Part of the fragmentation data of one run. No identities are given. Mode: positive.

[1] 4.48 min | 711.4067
strong (>30%): 344.179
medium (5-30%): 211.138 227.099 229.159 231.169 245.125 248.129 318.198 323.169 345.181 392.191 393.197 397.243 496.310 583.313 639.338 640.375 641.360
weak (<5%): 242.148 378.220 395.272 589.817

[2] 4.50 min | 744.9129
strong (>30%): 229.153 437.199
medium (5-30%): 169.132 230.155 338.131 409.204 438.203 522.292 530.293 550.284 551.288 607.310 686.398
weak (<5%): 170.134 197.129 339.241 367.229 391.196 410.210 608.309 687.402 744.921

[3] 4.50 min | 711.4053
strong (>30%): 344.179
medium (5-30%): 187.110 227.099 229.153 230.149 231.165 295.135 298.168 323.162 326.174 345.179 346.179 392.189 393.169 397.235 410.199 496.311 497.304 583.317 584.325 640.359 641.353

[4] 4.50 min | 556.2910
strong (>30%): 173.127 201.120 300.187
medium (5-30%): 136.076 174.127 202.122 229.157 230.152 235.139 236.140 297.128 301.198 361.190 383.228 384.232 463.248
weak (<5%): 166.092 189.125 232.112 238.115 286.174 399.199

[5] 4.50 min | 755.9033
strong (>30%): 229.153 437.199
medium (5-30%): 187.103 217.128 230.159 263.135 338.125 360.189 361.192 409.205 438.215 439.198 473.274 522.301 530.294 531.295 550.278 551.293 607.303 686.396 687.398 755.899

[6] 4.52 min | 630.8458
strong (>30%): 229.152
medium (5-30%): 187.106 215.100 230.155
weak (<5%): 110.070 183.147 188.108 216.105 231.158 251.146 344.141 439.285 461.285 608.299 630.845

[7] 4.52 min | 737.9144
strong (>30%): 229.153
medium (5-30%): 187.136 215.138 227.102 230.154 245.111 263.134 312.151 330.162 429.232 558.276 737.925
weak (<5%): 87.099 183.138 202.127 231.168 394.171 430.239 472.301 479.259 584.323 672.878

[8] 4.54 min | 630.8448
strong (>30%): 229.152
medium (5-30%): 187.105 215.101 230.155
weak (<5%): 110.069 183.146 188.110 216.103 231.157 251.149 344.141 439.287 461.289 479.259 572.261 574.367 608.310 630.841

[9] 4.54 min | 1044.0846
strong (>30%): 245.110 827.429
medium (5-30%): 246.113 373.171 828.435 829.433 1044.090
weak (<5%): 134.053 242.150 314.194 322.150 355.163 374.175 486.244 583.316 584.325 723.431 865.455 866.475 926.497 927.501 1008.234

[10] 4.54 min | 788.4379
strong (>30%): 229.152
medium (5-30%): 187.142 215.137 230.153 431.213 439.290 788.439
weak (<5%): 130.055 200.137 223.077 245.103 263.138 270.176 316.184 330.200 360.183 427.262 502.294 631.848 641.308 712.780 786.452

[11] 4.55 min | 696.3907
strong (>30%): 200.136 245.111
medium (5-30%): 201.139 228.129 246.115 342.176 455.263 583.318 584.323
weak (<5%): 101.067 169.133 199.102 229.155 233.162 308.199 314.185 343.185 355.156 472.285 555.328 638.346 682.395

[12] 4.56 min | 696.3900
strong (>30%): 245.111
medium (5-30%): 200.139 228.131 246.114 342.180 455.264 583.321 584.323
weak (<5%): 183.111 201.144 227.099 229.134 247.116 308.198 314.183 373.163 456.262 472.288 486.271 555.330 638.351 682.391

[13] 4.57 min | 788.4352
strong (>30%): 229.153
medium (5-30%): 187.141 215.139 230.156 431.212 439.285 788.437
weak (<5%): 188.147 200.137 211.137 231.158 233.121 316.152 316.189 318.142 342.238 502.284 512.268 530.274 531.276 552.383 785.372

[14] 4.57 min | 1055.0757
strong (>30%): 245.112 827.430
medium (5-30%): 246.115 373.170 828.429 829.432 1043.581 1044.078 1055.091
weak (<5%): 228.130 271.119 452.222 453.205 455.263 486.256 584.305 647.319 648.315 904.455 905.450 906.453 927.520

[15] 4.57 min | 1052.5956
strong (>30%): 245.112 827.427
medium (5-30%): 246.117 322.150 373.173 583.328 828.438 926.524 1044.107
weak (<5%): 133.049 228.133 247.115 325.191 452.216 486.236 486.274 501.264 647.297 829.429 905.451 969.037 1043.562

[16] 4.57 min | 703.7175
strong (>30%): 200.138 245.111
medium (5-30%): 141.100 169.130 171.149 175.105 183.112 197.124 199.143 201.140 209.087 228.135 229.144 246.109 306.147 583.319 584.309 631.324
weak (<5%): 342.178 457.219 638.344 653.392

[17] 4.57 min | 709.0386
strong (>30%): 200.138 228.131
medium (5-30%): 155.113 175.107 183.113 201.141 227.099 229.150 230.118 245.113 263.138 306.146 425.215 437.196 455.254 583.322 584.318 631.327 632.306 633.675 640.371
weak (<5%): 226.113

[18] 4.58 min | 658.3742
strong (>30%): 245.112 583.317
medium (5-30%): 84.046 101.071 148.055 152.072 183.153 195.112 211.144 215.141 227.173 229.154 246.108 247.134 267.115 281.203 383.226 410.749 472.279 517.316 537.324 584.325

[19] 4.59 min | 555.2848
strong (>30%): 120.080 219.149 223.106
medium (5-30%): 121.081 217.131 218.134 220.152 224.109 227.101 245.126 247.142 298.168 299.174 326.171 415.237 471.218 473.241 534.330 548.264
weak (<5%): 244.126 318.173 349.185

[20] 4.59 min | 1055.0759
strong (>30%): 245.111 827.421 1052.542
medium (5-30%): 246.113 308.190 322.143 373.161 535.299 583.310 588.294 647.300 828.428 905.444 926.501 927.513 1043.578 1044.074 1053.551 1055.065
weak (<5%): 355.153 584.322 589.294

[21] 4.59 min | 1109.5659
strong (>30%): 548.266 792.393 1109.569
medium (5-30%): 217.135 245.127 416.232 471.212 542.253 549.276 562.299 570.278 793.399 794.402 828.426 863.429 864.432 865.437 887.453 888.470 889.456 1034.541
weak (<5%): 491.215

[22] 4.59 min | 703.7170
strong (>30%): 200.136 228.136 245.109
medium (5-30%): 101.072 175.108 189.076 201.136 229.152 246.116 250.114 260.099 303.177 306.145 342.174 373.166 472.289 539.825 583.323 584.307 636.382 638.348 700.388

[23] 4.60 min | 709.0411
strong (>30%): 200.137
medium (5-30%): 155.118 158.100 183.104 187.103 201.143 203.100 215.128 228.133 229.137 230.153 245.111 306.151 457.263 464.743 633.001 633.322 633.989
weak (<5%): 189.071 199.150 405.211 663.825

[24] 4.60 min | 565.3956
strong (>30%): 565.397
medium (5-30%): 120.080 158.090 219.146 227.098 247.141
weak (<5%): 126.053 141.101 175.113 201.119 209.088 212.139 217.134 245.122 298.171 309.257 319.237 338.253 408.191 494.334 530.364 547.380

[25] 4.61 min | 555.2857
strong (>30%): 120.078 219.145 223.105 227.101 326.168
medium (5-30%): 121.081 199.108 217.137 220.154 224.110 228.105 229.157 245.128 247.140 248.147 318.178 471.218 472.227 473.235 542.266 543.250 548.271

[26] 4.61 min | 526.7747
strong (>30%): 120.078 227.101 267.146 295.144 344.181 394.208
medium (5-30%): 118.082 171.107 199.105 215.138 217.131 228.101 229.120 229.156 245.130 247.125 296.145 316.163 326.160 345.181 392.198 465.251

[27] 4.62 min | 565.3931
strong (>30%): 565.392
medium (5-30%): 120.078 128.112 219.151 228.102 229.156 316.180 326.164 327.173 340.778
weak (<5%): 149.097 209.109 215.141 217.128 220.143 223.107 227.098 243.144 247.144 251.139 494.329 511.389

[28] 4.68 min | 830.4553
strong (>30%): 175.108 200.140 228.133 322.141 583.320 647.300
medium (5-30%): 129.101 176.112 229.136 323.148 325.181 326.172 421.212 455.265 473.201 528.262 581.328 584.324 615.315 630.362 648.312 809.401

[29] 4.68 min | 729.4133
strong (>30%): 200.137 344.181 583.317
medium (5-30%): 118.084 199.107 201.137 227.100 228.132 229.125 229.154 326.168 342.182 343.198 345.186 351.180 455.262 513.291 516.799 584.321 585.334 638.332 653.352

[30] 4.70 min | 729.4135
strong (>30%): 200.139 227.100 228.134 344.180 583.320
medium (5-30%): 200.107 228.106 229.117 229.148 247.126 296.202 325.185 326.167 342.177 345.182 395.257 472.289 486.261 535.316 555.335 584.332 638.352

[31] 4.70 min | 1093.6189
strong (>30%): 344.178
medium (5-30%): 345.179 472.242 865.476 926.496 927.501
weak (<5%): 326.169 327.148 341.210 535.327 538.289 583.318 585.310 764.436 830.479 913.344 928.495 929.492 933.684 1025.553 1026.566 1026.791

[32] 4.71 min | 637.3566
strong (>30%): 243.168
medium (5-30%): 187.107 227.099 229.153 244.172 263.147 600.347
weak (<5%): 102.054 137.048 138.065 174.132 188.107 195.121 216.107 232.115 239.089 240.098 245.168 268.179 312.153 335.148 571.264

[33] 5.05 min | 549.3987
strong (>30%): 549.403
medium (5-30%): 128.071 158.090 175.119 237.068 251.169 337.247 338.264
weak (<5%): 97.063 111.079 175.032 179.100 189.032 215.192 227.183 273.167 304.123 311.242 321.169 347.142 375.197 531.395

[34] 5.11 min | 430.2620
strong (>30%): 197.130 215.140 430.265
medium (5-30%): 109.060 114.091 143.084 144.080 159.987 161.131 173.129 184.116 189.127 210.134 211.144 225.166 235.147 241.176 307.234 314.215 336.242 353.242 354.246

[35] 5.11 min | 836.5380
strong (>30%): 429.260 430.262 447.269
medium (5-30%): 448.272
weak (<5%): 335.231 353.245 354.251 355.252 371.257 372.260 389.266 390.269 391.270 424.298 429.200 431.268 449.276 470.284 836.534

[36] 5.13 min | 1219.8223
strong (>30%): 389.266 813.546 814.549
medium (5-30%): 353.245 354.247 371.255 390.269 407.276 795.533 815.553
weak (<5%): 335.236 372.261 391.272 408.279 777.521 796.537 797.537 816.559

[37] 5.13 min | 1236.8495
strong (>30%): 424.303 830.578
medium (5-30%): 353.245 389.267 425.308 813.550 814.554 831.580 835.531
weak (<5%): 335.235 354.250 371.255 390.270 407.277 408.282 426.310 429.259 815.558 832.586 836.532

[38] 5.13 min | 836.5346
strong (>30%): 429.258
medium (5-30%): 430.262 447.270 448.271
weak (<5%): 335.234 353.242 354.250 355.250 371.254 372.257 389.265 390.268 431.264 449.273 470.288 836.534

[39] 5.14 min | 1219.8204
strong (>30%): 353.244 389.265 813.548 814.551
medium (5-30%): 354.248 371.255 390.268 407.276 795.536 796.541 815.554
weak (<5%): 271.168 335.234 336.239 355.252 372.258 391.271 408.280 797.545 816.554

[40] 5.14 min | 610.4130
strong (>30%): 353.246 371.256 389.266
medium (5-30%): 245.151 271.168 335.233 336.239 354.248 372.260 390.268
weak (<5%): 246.144 253.158 259.165 272.172 297.181 312.198 317.221 355.251 373.260 391.272 407.279 408.287

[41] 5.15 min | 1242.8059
strong (>30%): 429.260 835.533 836.537
medium (5-30%): 389.269 424.304 425.310 426.310 430.264 447.269 814.551 815.559 831.580 837.543
weak (<5%): 390.271 407.273 448.273 813.560 816.561 830.574 832.576 833.589 838.542

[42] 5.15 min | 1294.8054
strong (>30%): 835.526 836.532
medium (5-30%): 424.301 429.259 430.260 830.571 831.575 837.532 888.530 893.481
weak (<5%): 425.302 447.272 482.259 483.271 487.218 813.544 814.548 832.579 838.544 889.543 890.533 894.492

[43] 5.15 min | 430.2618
strong (>30%): 159.115 353.245 430.265
medium (5-30%): 99.041 107.081 135.081 145.094 148.079 166.131 175.147 181.094 193.122 213.127 242.164 282.098 317.217 335.227 374.273 427.237

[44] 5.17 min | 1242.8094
strong (>30%): 424.302 429.260 835.531 836.536
medium (5-30%): 389.273 390.264 407.284 425.306 426.303 427.245 430.262 431.270 447.271 448.269 814.544 815.568 831.578 837.529 838.541
weak (<5%): 413.019 813.551 832.561

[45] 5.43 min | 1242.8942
strong (>30%): 426.319 817.580 818.583 834.606
medium (5-30%): 373.271 427.322 819.587 835.610 836.615 839.564
weak (<5%): 355.262 374.276 391.283 428.327 431.277 799.572 800.571 820.593 837.614 855.530

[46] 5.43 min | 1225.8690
strong (>30%): 373.271 817.577 818.581
medium (5-30%): 355.260 374.274 391.282 799.569 800.571 819.583
weak (<5%): 356.264 375.277 392.286 781.559 782.559 801.573 820.587

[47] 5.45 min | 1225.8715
strong (>30%): 373.271 817.580 818.583
medium (5-30%): 355.261 374.274 391.282 799.570 800.573 819.585
weak (<5%): 356.263 375.279 392.285 781.561 782.560 801.576 820.587

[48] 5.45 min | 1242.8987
strong (>30%): 426.320 817.584 818.588 834.610
medium (5-30%): 373.273 427.323 819.589 835.614 836.617 839.567
weak (<5%): 355.260 374.276 391.282 428.327 431.275 799.575 800.577 820.589 837.618 840.565 855.533

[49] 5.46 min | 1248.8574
strong (>30%): 426.318 431.274 839.560 840.563
medium (5-30%): 373.271 374.275 427.321 428.326 432.277 817.582 818.582 819.586 820.591 834.606 835.610 836.608 841.570
weak (<5%): 449.283 801.581 821.596 837.614 842.573

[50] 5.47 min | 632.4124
strong (>30%): 355.262 373.273
medium (5-30%): 337.246 356.265 374.275 431.281 447.241 465.260 466.262
weak (<5%): 135.114 223.095 225.074 391.286 392.304 419.268 428.257 428.780 432.285 437.264 449.296 623.410 632.419

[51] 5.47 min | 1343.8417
strong (>30%): 839.567 840.568
medium (5-30%): 431.269 841.565
weak (<5%): 430.286 432.272 449.274 514.271 524.363 529.261 721.589 937.547 938.574 939.541 1247.876 1248.844

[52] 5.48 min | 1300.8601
strong (>30%): 839.562 840.561
medium (5-30%): 431.273 484.319 489.232 841.576 892.550 897.512
weak (<5%): 432.278 484.272 485.276 487.216 490.242 834.611 835.604 837.549 842.584 893.574 894.585 895.557 898.511 1161.700

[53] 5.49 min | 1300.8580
strong (>30%): 839.563 840.569
medium (5-30%): 431.275 489.232 841.569 892.566 893.580 897.525
weak (<5%): 259.209 432.277 484.286 484.324 490.239 589.299 834.600 835.621 837.560 842.507 842.575 894.587 895.564 898.526

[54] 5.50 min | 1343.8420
strong (>30%): 839.562 840.570
medium (5-30%): 431.265 841.565 842.574 937.553
weak (<5%): 525.292 933.547

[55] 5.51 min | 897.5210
strong (>30%): 489.235
medium (5-30%): 80.947 146.125 156.068 382.187 425.155 431.273 432.281 433.303 453.262 490.237 491.230 839.555 862.489
weak (<5%): 95.055 219.073 281.133 285.068 297.123 355.271 497.177 841.575

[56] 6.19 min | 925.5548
strong (>30%): 503.248 504.257 922.002
medium (5-30%): 337.265 445.295 446.292 505.250 506.274 923.011
weak (<5%): 137.055 181.042 197.066 236.113 309.174 323.134 464.299 486.286 499.230 506.221 519.318 565.226 609.311

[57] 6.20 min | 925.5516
strong (>30%): 503.250 505.242 922.005
medium (5-30%): 445.289 446.292 500.243 502.289 504.252 506.257 922.995 923.038
weak (<5%): 109.067 157.087 255.114 288.136 447.301 468.288 501.242 507.223 507.262 530.263 924.023

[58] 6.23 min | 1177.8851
strong (>30%): 357.276 375.286 785.591 786.594
medium (5-30%): 358.279 376.290 393.298 767.580 768.582 787.596
weak (<5%): 339.267 359.283 377.292 394.301 769.587 788.601

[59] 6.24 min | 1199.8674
strong (>30%): 415.281 807.574 808.578
medium (5-30%): 416.285 433.291 809.582
weak (<5%): 417.286 434.294 810.586

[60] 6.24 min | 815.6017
strong (>30%): 369.278 387.286
medium (5-30%): 337.253 357.277 358.277 370.281 388.292
weak (<5%): 184.070 202.062 227.140 259.166 319.242 338.255 339.267 353.242 385.273 386.276 389.294 405.295 406.294 421.251 425.208

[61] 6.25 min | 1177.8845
strong (>30%): 357.277 375.287 785.591 786.594
medium (5-30%): 358.280 376.290 393.298 767.580 768.585 787.598
weak (<5%): 339.267 359.284 377.294 394.302 769.586 788.601

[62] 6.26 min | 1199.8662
strong (>30%): 415.280 807.572 808.574
medium (5-30%): 416.284 433.290 809.578
weak (<5%): 417.287 434.294 810.584

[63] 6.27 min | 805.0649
strong (>30%): 415.281
medium (5-30%): 357.278 416.284 433.290
weak (<5%): 358.279 375.287 410.327 411.329 417.290 434.294 608.416 608.921 609.422

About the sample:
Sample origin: Mus musculus
MS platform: maXis
Preparation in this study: Fecal cultures exposed to bile acid conjugates, extracted, and analysed by LC-MS/MS on a Bruker maXis qTOF.
Method: LC-MS maXis
Treatment: Tyr-conjugated bile acid
Dose: 50 uM
Material: fecal culture
Dataset: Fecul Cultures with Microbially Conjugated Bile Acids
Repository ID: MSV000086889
